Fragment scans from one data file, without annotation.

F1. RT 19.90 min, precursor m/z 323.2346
strong (>30%): 98.9842
medium (5-30%): 57.0701 71.0856
